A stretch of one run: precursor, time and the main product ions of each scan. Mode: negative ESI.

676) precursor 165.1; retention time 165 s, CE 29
146.9 999
136.8 347
120.9 345
148.9 270
164.8 195
132.9 186
92.7 151
100.9 140
135.7 131
147.9 87
133.9 86
73.7 76
74.8 74
119.8 72

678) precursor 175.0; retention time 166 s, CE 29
174.9 999
74.7 729
128.9 103
72.7 64
56.8 63
130.9 60
113.0 21
156.5 17

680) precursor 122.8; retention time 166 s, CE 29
122.9 999
58.9 76
77.7 57
93.9 56
104.8 47
59.7 25
104.0 22
103.0 18
78.9 11

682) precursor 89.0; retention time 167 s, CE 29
88.8 999
74.9 1

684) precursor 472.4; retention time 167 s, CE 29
454.3 999
326.1 108
455.4 66
228.2 32

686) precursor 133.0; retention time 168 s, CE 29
132.8 999
114.9 10

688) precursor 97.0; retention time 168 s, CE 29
96.9 999
52.8 27

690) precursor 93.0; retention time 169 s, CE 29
92.8 999
72.9 5
73.9 2

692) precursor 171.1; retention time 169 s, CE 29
171.1 999
152.9 194
154.0 176
126.9 102
152.2 53
125.1 37
126.1 17
128.1 14
71.8 10
142.1 10
156.9 8
124.0 7

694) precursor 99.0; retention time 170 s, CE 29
98.7 999
54.7 47
68.9 1

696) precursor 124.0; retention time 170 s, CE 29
61.7 999
79.6 728
123.7 256
104.9 89
92.8 29
103.8 23
106.0 21

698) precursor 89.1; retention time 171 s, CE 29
88.8 999
87.9 169

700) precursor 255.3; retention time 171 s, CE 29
255.2 999
237.1 545
224.9 240
211.1 174
241.1 120
238.0 108
195.2 95
212.0 88
210.0 77
235.9 76
229.0 68
230.8 66
247.5 62
193.1 61

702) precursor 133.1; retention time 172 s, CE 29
132.9 999

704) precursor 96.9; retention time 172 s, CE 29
96.7 999
52.7 26

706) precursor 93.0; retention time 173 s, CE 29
92.9 999
91.8 129

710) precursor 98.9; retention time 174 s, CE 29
98.7 999
54.6 43

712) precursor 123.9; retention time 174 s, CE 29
61.8 999
79.7 438
123.9 266
79.1 193
104.9 138
103.8 39
59.8 35
91.8 35
92.9 22
90.7 22

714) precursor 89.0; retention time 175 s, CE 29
88.8 999
59.0 1

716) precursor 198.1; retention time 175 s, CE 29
181.0 999
197.9 23
181.9 22

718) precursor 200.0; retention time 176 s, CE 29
182.9 999
181.9 311
183.9 32
71.8 20

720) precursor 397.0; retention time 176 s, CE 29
197.9 999
181.1 22

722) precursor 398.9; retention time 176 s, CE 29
197.9 999
199.0 518
200.0 398

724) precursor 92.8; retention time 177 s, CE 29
92.7 999
91.9 157

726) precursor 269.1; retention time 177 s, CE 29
160.9 999
100.7 97
112.8 62
158.9 55
142.9 40

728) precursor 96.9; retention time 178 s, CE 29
96.7 999
52.8 28

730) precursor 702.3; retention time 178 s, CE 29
670.2 999
626.3 787
519.3 455
684.4 360
487.2 324
671.4 304
627.3 206
685.5 109
520.3 83
488.3 68
608.4 67
640.4 60
658.4 59
517.3 47

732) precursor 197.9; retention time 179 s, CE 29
180.9 999
181.9 93

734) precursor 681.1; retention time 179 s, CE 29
519.0 999
357.2 89

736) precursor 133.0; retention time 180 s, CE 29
133.0 999
114.9 9

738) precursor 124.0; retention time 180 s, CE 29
61.6 999
79.7 514
123.9 290
79.0 256
104.8 100
91.9 56
59.8 42
103.8 41
90.6 25

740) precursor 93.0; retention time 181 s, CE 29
92.7 999
71.9 4
73.0 2
62.0 1

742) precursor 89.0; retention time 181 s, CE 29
88.8 999
60.0 1
70.1 1
58.9 1

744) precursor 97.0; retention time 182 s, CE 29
96.7 999
52.8 28

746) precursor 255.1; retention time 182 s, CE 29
240.0 999
255.1 561
212.0 320
241.1 158
237.1 70
211.1 48
212.9 46
167.8 32
210.4 23

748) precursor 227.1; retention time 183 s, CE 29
209.1 999

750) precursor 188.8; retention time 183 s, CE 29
144.8 999

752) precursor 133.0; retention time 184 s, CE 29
132.8 999
114.7 11
101.0 2
86.9 1
74.9 1
102.0 1
103.0 1
116.0 1
83.9 1
85.0 1
60.0 1

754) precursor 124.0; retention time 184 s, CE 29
61.8 999
79.6 770
123.9 236
104.9 83
103.9 65
90.9 29
93.0 25
91.7 24
59.7 23

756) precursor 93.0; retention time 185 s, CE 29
92.9 999
91.8 109

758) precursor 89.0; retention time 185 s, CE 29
88.7 999
75.0 3
70.9 1
76.0 1

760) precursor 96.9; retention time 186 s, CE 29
96.7 999
52.7 29
66.9 1

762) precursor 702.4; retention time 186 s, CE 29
626.4 999
670.4 852
684.4 358
487.3 320
627.4 318
519.2 272
671.4 259
685.4 109
520.3 78
488.3 60
608.4 41
658.5 39
582.3 39
517.2 36

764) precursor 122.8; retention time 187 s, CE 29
122.9 999
58.7 75
104.0 59
104.7 51
77.8 42
94.0 35
59.8 35
76.9 12
78.9 12
79.9 9

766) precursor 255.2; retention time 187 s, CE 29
255.3 999
237.1 689
211.1 366
229.0 268
238.0 158
224.9 143
212.2 142
235.7 139
240.9 120
226.2 92
233.8 84
154.8 83
227.4 80
222.9 80

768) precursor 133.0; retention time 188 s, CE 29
132.9 999
114.8 11
114.1 5

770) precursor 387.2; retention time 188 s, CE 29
160.9 999
178.9 523
207.1 480
225.1 395
143.0 119
158.9 68
369.2 50
118.9 48
189.2 38
112.8 35
124.9 34
329.2 22
123.0 21
148.9 20

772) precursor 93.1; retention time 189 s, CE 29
92.8 999
60.9 3
73.9 3
59.9 1

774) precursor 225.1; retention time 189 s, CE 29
207.0 999
180.9 253
208.1 113
98.8 43
163.1 38
182.1 28

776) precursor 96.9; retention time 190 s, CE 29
96.6 999
52.7 26

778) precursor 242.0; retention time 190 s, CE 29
224.8 999
225.9 42

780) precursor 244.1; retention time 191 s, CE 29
227.0 999
226.2 141
228.0 75

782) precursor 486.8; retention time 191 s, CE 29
242.1 999
243.8 993
225.0 48
227.1 36

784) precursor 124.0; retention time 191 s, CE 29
61.8 999
79.6 831
124.0 386
105.0 78
104.0 34
106.1 33
92.7 25
59.9 22

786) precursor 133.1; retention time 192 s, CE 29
133.0 999
114.8 13

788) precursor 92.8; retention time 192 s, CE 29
92.7 999
73.0 1

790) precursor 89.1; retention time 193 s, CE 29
88.8 999
70.9 1

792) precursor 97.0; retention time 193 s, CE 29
96.7 999
52.7 28

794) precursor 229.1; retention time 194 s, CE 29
185.1 999
129.9 558
186.2 103
130.8 50
210.1 37
115.9 33
211.1 33

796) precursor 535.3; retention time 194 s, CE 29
503.2 999
504.3 191
517.3 72
435.4 26

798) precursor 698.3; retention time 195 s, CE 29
666.4 999
667.5 299

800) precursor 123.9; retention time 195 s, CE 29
61.6 999
79.8 537
123.8 389
79.2 224
104.8 111
103.8 49

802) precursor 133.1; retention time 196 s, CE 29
132.9 999
114.9 11

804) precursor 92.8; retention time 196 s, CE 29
92.8 999
89.9 1

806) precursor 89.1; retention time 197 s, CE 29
88.9 999
87.8 127

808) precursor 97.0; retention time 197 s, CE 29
96.8 999
52.8 28

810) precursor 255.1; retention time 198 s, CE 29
255.2 999
237.3 470
211.0 317
217.1 148
224.2 119
240.9 92
238.0 89
242.5 86
193.0 84
228.9 71
225.0 70
197.0 64
185.0 63
166.2 62

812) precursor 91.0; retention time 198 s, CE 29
90.8 999
88.9 8
70.9 3

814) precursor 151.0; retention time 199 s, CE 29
150.9 999
132.8 427
121.9 233
118.8 180
99.9 170
135.8 89
88.9 83
130.7 81
131.8 79
98.7 79
100.9 71
122.9 43
70.8 28
112.7 23

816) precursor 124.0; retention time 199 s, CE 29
61.7 999
79.6 646
123.8 258
104.8 85
78.9 82
59.8 40
90.7 27
103.8 26

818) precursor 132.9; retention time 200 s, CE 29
132.9 999
114.9 18

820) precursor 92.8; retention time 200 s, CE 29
92.8 999
74.0 3
61.9 1

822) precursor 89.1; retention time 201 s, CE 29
61.0 999

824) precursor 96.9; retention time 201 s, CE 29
96.8 999
52.8 29

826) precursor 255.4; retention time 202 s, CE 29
255.2 999
210.9 463
237.2 413
240.1 349
224.8 230
225.9 205
236.0 179
212.1 142
208.9 127
241.1 118
238.2 103
228.9 96
239.2 87
192.9 73

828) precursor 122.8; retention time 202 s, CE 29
122.8 999
104.0 48
58.7 40
77.7 31
59.7 30
104.9 27
90.9 23
93.8 18

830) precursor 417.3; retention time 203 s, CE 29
261.1 999
247.1 967
187.0 956
173.0 811
262.2 163
124.9 124
188.0 93
248.2 78
174.1 72
399.3 29
229.1 22
400.5 20

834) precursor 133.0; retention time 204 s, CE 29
132.9 999
114.8 12
100.9 5

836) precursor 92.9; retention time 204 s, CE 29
92.9 999
60.9 4
73.0 2

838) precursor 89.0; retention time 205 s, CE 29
88.8 999
87.8 159

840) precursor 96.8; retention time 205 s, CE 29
96.7 999
52.8 41

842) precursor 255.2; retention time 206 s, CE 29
255.1 999
237.1 437
210.9 251
236.0 173
241.0 138
229.1 122
242.0 81
212.1 79
224.9 72
218.8 51
234.4 48
208.9 47
228.4 46
223.0 39

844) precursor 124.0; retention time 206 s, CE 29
61.7 999
79.7 629
123.7 394
79.0 168
104.8 119
103.9 66
91.8 53
90.7 29
92.8 26
59.9 23

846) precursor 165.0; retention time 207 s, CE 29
146.9 999
136.9 473
133.0 376
149.0 363
120.9 309
165.0 270
92.8 199
100.8 180
135.9 154
148.1 128
74.8 108
73.8 108
102.8 95
101.8 91

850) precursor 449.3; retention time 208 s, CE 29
241.1 999
256.9 605
239.0 167
242.0 83
259.1 40
258.1 39
210.9 22

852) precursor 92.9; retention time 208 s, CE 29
92.7 999
91.8 92

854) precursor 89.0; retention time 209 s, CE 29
88.7 999
87.8 144

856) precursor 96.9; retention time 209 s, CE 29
96.7 999
52.8 32

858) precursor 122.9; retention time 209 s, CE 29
122.8 999
58.7 49
104.9 41
90.9 30
59.8 28
93.8 22
103.8 20
77.8 19
79.7 19
78.9 16

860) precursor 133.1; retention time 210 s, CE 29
132.9 999
114.7 14
100.9 7

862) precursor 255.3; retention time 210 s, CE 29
153.9 999
255.4 959
210.3 737
240.8 408
237.1 345
235.9 220
211.1 189
229.1 188
222.8 162
224.8 159
249.5 124
242.0 114
212.0 104
238.3 99

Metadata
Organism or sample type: Nicotiana tabacum
Preparation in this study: Lyophilized leaf (6 mg) extracted in methanol with recovery standards on a MicroLab STAR system; split for LC and GC. LC-MS on Thermo LTQ in positive and negative ion modes.
Sample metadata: strain: White Burley; material: leaf; method: LC-MS negative ion mode, Thermo LTQ
Project: M-CMV infected Nicotiana tabacum
